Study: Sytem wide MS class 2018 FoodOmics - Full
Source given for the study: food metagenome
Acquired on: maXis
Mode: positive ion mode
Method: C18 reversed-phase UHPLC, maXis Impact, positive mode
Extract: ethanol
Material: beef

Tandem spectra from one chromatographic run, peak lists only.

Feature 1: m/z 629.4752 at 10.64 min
- (291.193 63)
- (292.192 14)
- (319.224 53)
- (320.226 18)
- (347.221 30)
- (375.247 22)
- (626.435 14)
- (627.312 12)
- (627.455 30)
- (629.476 1000)

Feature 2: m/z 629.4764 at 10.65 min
- (291.193 71)
- (293.209 24)
- (311.257 16)
- (319.224 82)
- (320.223 18)
- (339.297 13)
- (347.220 25)
- (375.251 19)
- (626.432 12)
- (627.457 29)
- (627.525 9)
- (629.476 1000)

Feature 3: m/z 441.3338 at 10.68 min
- (175.038 77)
- (422.384 38)
- (441.334 1000)

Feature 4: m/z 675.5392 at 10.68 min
- (86.098 26)
- (124.999 29)
- (184.073 1000)
- (185.076 59)
- (391.243 24)
- (655.485 32)
- (656.496 16)
- (672.384 37)
- (672.490 43)
- (673.500 133)

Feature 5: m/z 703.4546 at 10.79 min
- (184.074 62)
- (359.258 86)
- (533.417 16)
- (633.506 34)
- (635.472 16)
- (641.516 14)
- (699.998 17)
- (700.417 112)
- (700.523 29)
- (701.425 94)
- (701.536 85)
- (703.453 1000)

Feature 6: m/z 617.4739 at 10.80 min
- (279.192 106)
- (280.194 84)
- (319.224 93)
- (413.977 87)
- (452.367 103)
- (475.996 94)
- (477.990 119)
- (540.003 186)
- (558.014 105)
- (558.490 154)
- (559.491 115)
- (615.384 58)
- (615.465 64)
- (615.528 104)
- (615.571 293)
- (617.477 1000)

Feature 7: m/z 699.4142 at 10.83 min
- (95.087 21)
- (121.101 24)
- (135.116 26)
- (146.984 20)
- (184.072 91)
- (251.238 25)
- (335.259 125)
- (336.233 22)
- (337.277 20)
- (361.274 127)
- (362.268 37)
- (410.267 20)
- (514.463 98)
- (515.455 40)
- (533.421 85)
- (534.427 33)
- (558.485 48)
- (559.481 46)
- (560.494 29)
- (629.472 21)
- (631.481 36)
- (633.498 28)
- (635.467 37)
- (638.449 81)
- (639.459 20)
- (696.484 19)
- (697.526 85)
- (699.416 1000)

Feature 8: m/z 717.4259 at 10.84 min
- (137.096 14)
- (151.112 38)
- (193.160 38)
- (228.149 18)
- (243.133 10)
- (282.277 14)
- (339.289 36)
- (441.217 75)
- (442.222 17)
- (497.279 1000)
- (498.282 303)
- (499.286 53)
- (515.292 19)
- (661.360 15)
- (675.437 19)
- (715.511 16)
- (717.425 227)

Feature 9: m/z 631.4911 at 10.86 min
- (90.977 15)
- (158.971 20)
- (226.949 14)
- (293.207 36)
- (313.274 26)
- (317.207 47)
- (318.208 15)
- (319.229 39)
- (321.242 33)
- (349.231 16)
- (373.234 27)
- (374.245 18)
- (375.250 36)
- (376.253 16)
- (507.402 40)
- (560.430 18)
- (585.526 23)
- (629.473 407)
- (631.489 1000)

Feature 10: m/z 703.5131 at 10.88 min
- (121.099 25)
- (184.073 44)
- (252.266 36)
- (350.254 25)
- (359.257 71)
- (363.213 234)
- (364.221 43)
- (419.239 65)
- (420.245 25)
- (533.420 115)
- (534.421 34)
- (633.503 46)
- (634.498 43)
- (635.458 28)
- (635.513 27)
- (636.470 33)
- (671.382 60)
- (672.388 43)
- (700.490 42)
- (700.589 34)
- (701.437 59)
- (701.518 49)
- (703.513 1000)

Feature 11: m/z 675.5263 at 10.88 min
- (184.073 1000)
- (185.077 110)
- (267.118 35)
- (335.223 39)
- (337.238 29)
- (433.290 95)
- (533.417 42)
- (545.390 31)
- (559.399 159)
- (560.393 47)
- (657.504 49)
- (672.490 58)
- (673.498 210)

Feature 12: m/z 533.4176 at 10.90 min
- (90.977 44)
- (95.088 29)
- (262.254 259)
- (263.257 43)
- (264.269 99)
- (280.258 57)
- (282.276 34)
- (285.245 32)
- (292.137 160)
- (339.289 26)
- (486.378 300)
- (487.380 94)
- (488.375 37)
- (514.372 49)
- (530.455 37)
- (531.419 34)
- (531.466 47)
- (533.416 1000)

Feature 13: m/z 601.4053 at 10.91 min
- (90.978 42)
- (533.418 1000)
- (534.420 439)
- (535.429 65)
- (598.399 36)

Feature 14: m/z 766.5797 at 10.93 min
- (120.963 29)
- (123.118 34)
- (131.083 30)
- (133.101 66)
- (143.085 30)
- (158.964 48)
- (184.072 234)
- (203.178 36)
- (226.948 41)
- (263.234 45)
- (306.274 30)
- (310.310 51)
- (330.272 43)
- (337.273 220)
- (338.274 53)
- (339.288 30)
- (361.274 90)
- (362.275 29)
- (559.433 41)
- (622.491 80)
- (623.503 1000)
- (624.506 521)
- (625.516 139)
- (725.449 28)
- (726.451 29)
- (763.532 30)
- (764.515 55)
- (766.580 941)

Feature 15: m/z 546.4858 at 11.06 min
- (184.072 45)
- (292.133 43)
- (500.400 53)
- (501.389 33)
- (543.445 48)
- (544.475 33)
- (546.488 1000)

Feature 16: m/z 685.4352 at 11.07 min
- (184.076 15)
- (331.261 37)
- (423.200 26)
- (546.489 58)
- (547.435 73)
- (548.433 28)
- (629.372 88)
- (630.376 41)
- (631.372 14)
- (682.479 16)
- (682.560 14)
- (683.515 43)
- (685.436 1000)

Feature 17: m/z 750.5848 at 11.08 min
- (158.963 21)
- (184.075 52)
- (226.955 12)
- (585.447 43)
- (586.451 13)
- (611.465 46)
- (612.470 30)
- (703.411 17)
- (704.406 15)
- (707.424 22)
- (747.545 21)
- (748.576 13)
- (750.585 1000)

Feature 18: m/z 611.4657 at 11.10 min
- (200.953 65)
- (547.433 45)
- (608.419 988)
- (609.331 58)
- (609.425 631)
- (609.534 57)
- (611.466 1000)

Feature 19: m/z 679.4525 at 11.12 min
- (184.073 309)
- (185.077 65)
- (547.430 67)
- (611.466 1000)
- (612.468 497)
- (613.476 90)
- (676.541 101)
- (677.474 99)
- (677.541 156)

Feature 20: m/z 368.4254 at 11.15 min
- (156.081 46)
- (368.426 1000)

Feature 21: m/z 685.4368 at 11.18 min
- (547.439 65)
- (629.368 70)
- (630.379 53)
- (682.503 63)
- (682.567 62)
- (683.458 118)
- (683.520 202)
- (685.436 1000)

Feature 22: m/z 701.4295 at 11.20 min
- (158.962 18)
- (184.074 18)
- (226.954 27)
- (228.150 19)
- (355.064 11)
- (362.278 11)
- (497.282 22)
- (573.442 22)
- (631.490 13)
- (633.500 13)
- (635.515 15)
- (637.478 82)
- (638.477 17)
- (645.368 1000)
- (646.372 470)
- (647.374 103)
- (698.494 15)
- (698.531 14)
- (698.584 13)
- (699.535 17)
- (701.434 43)

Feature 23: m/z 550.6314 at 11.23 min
- (548.466 37)
- (548.512 61)
- (550.629 1000)

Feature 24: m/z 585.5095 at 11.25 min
- (137.046 1000)
- (138.048 78)
- (211.202 11)
- (449.471 19)
- (450.470 15)
- (582.525 12)
- (583.469 17)
- (585.510 311)

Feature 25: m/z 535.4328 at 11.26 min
- (121.098 18)
- (250.258 20)
- (252.269 142)
- (256.262 18)
- (264.269 1000)
- (265.271 108)
- (282.278 163)
- (283.281 26)
- (520.504 37)
- (532.489 26)
- (533.401 22)
- (533.491 20)
- (535.432 137)

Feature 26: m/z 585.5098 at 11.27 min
- (85.102 11)
- (109.103 12)
- (110.036 16)
- (137.046 1000)
- (138.047 67)
- (255.210 15)
- (442.441 17)
- (449.473 14)
- (582.511 24)
- (583.479 34)
- (585.513 210)

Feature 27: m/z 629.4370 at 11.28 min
- (90.979 32)
- (293.210 11)
- (560.503 349)
- (561.449 1000)
- (562.453 375)
- (562.511 33)
- (563.457 63)
- (564.462 10)
- (626.479 15)
- (627.383 11)
- (627.518 13)

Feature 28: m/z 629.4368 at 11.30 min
- (90.977 18)
- (301.214 17)
- (319.213 13)
- (321.243 15)
- (375.249 12)
- (560.501 380)
- (561.449 1000)
- (562.453 336)
- (563.453 72)
- (563.505 11)
- (585.535 12)
- (627.521 19)

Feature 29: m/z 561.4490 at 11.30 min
- (282.282 27)
- (301.169 23)
- (559.425 33)
- (559.517 363)
- (561.448 1000)

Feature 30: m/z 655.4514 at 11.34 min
- (90.977 22)
- (317.210 27)
- (321.240 68)
- (587.466 1000)
- (588.465 340)
- (589.470 38)
- (652.448 20)
- (653.505 21)

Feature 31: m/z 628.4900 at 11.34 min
- (144.081 11)
- (560.501 1000)
- (561.449 103)
- (561.505 415)
- (562.452 43)
- (562.505 76)

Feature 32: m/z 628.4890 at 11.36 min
- (90.978 20)
- (560.412 16)
- (560.501 1000)
- (561.449 497)
- (561.503 413)
- (562.451 158)
- (562.507 52)
- (563.455 21)
- (563.515 14)

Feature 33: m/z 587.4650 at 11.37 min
- (144.083 35)
- (442.452 27)
- (584.480 37)
- (585.445 24)
- (585.494 39)
- (585.530 60)
- (587.463 1000)

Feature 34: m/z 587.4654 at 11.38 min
- (311.260 19)
- (442.445 35)
- (585.460 37)
- (585.518 49)
- (587.465 1000)

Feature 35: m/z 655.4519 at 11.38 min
- (586.517 631)
- (587.466 1000)
- (588.467 420)
- (589.469 46)
- (653.532 54)

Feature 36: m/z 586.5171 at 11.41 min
- (311.258 10)
- (586.518 1000)

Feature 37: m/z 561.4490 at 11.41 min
- (250.253 84)
- (262.253 1000)
- (263.256 113)
- (264.267 22)
- (280.264 149)
- (281.266 22)
- (284.295 16)
- (528.513 15)
- (546.525 46)
- (547.528 12)
- (559.512 13)
- (561.444 18)

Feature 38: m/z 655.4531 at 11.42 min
- (90.977 17)
- (305.208 14)
- (311.256 17)
- (339.284 19)
- (586.517 724)
- (587.352 14)
- (587.465 1000)
- (587.519 264)
- (588.467 352)
- (588.524 68)
- (589.470 82)
- (653.516 14)

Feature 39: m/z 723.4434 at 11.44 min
- (586.516 933)
- (587.398 43)
- (587.465 1000)
- (587.517 468)
- (588.467 472)
- (588.521 107)
- (589.484 81)
- (652.498 51)
- (685.431 64)
- (721.453 43)
- (721.501 60)

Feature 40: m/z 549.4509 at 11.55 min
- (238.257 181)
- (250.253 1000)
- (251.255 142)
- (264.269 154)
- (268.260 209)
- (278.284 493)
- (279.287 105)
- (546.474 116)
- (546.513 195)

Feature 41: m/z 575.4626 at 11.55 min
- (433.454 80)
- (559.518 85)
- (573.489 180)
- (575.467 1000)

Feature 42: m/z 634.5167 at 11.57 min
- (308.294 27)
- (327.227 44)
- (328.230 16)
- (330.285 17)
- (574.520 16)
- (631.493 17)
- (631.550 25)
- (632.510 26)
- (632.570 24)
- (634.516 1000)

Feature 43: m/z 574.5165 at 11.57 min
- (572.516 15)
- (574.517 1000)

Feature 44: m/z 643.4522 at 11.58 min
- (574.517 1000)
- (575.466 760)
- (575.516 365)
- (576.473 267)
- (576.527 59)
- (577.476 60)
- (639.492 46)
- (640.499 665)
- (641.512 275)

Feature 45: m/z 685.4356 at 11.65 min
- (685.435 1000)

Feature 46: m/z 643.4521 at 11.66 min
- (574.517 1000)
- (575.466 312)
- (575.520 349)
- (576.471 118)
- (576.522 100)
- (577.469 32)
- (640.486 38)
- (640.559 16)
- (641.339 18)
- (641.507 24)

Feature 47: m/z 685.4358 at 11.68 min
- (685.436 1000)

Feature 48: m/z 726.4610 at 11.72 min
- (685.436 1000)
- (686.439 519)
- (687.443 102)
- (688.445 15)

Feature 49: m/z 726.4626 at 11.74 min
- (685.436 1000)
- (686.439 499)
- (687.442 109)
- (688.446 14)

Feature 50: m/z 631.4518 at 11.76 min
- (562.519 92)
- (563.465 1000)
- (563.525 60)
- (564.423 32)
- (564.468 399)
- (565.472 66)
- (628.498 92)
- (629.512 138)
- (629.568 55)

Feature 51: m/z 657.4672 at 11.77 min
- (90.978 46)
- (588.539 42)
- (589.480 1000)
- (590.482 340)
- (591.494 88)
- (654.532 28)
- (655.562 36)
